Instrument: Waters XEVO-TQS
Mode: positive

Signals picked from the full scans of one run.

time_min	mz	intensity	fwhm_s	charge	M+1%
9.44	832.434	3.0e7	24	-	-
9.44	832.498	2.9e7	9	-	-
9.56	334.692	2.8e7	16	-	-
9.56	535.821	2.7e7	18	-	-
9.58	716.134	3.1e7	21	-	-
9.58	832.690	3.0e7	23	-	-
9.58	832.242	2.8e7	30	-	-
9.60	240.138	2.8e7	26	-	-
9.61	833.010	2.9e7	9	-	-
9.71	409.461	2.9e7	8	-	-
9.71	408.693	2.7e7	8	-	-
9.77	832.562	2.8e7	33	-	-
9.79	737.321	2.8e7	5	-	-
9.79	536.141	2.5e7	8	-	-
9.82	833.074	2.7e7	8	-	-
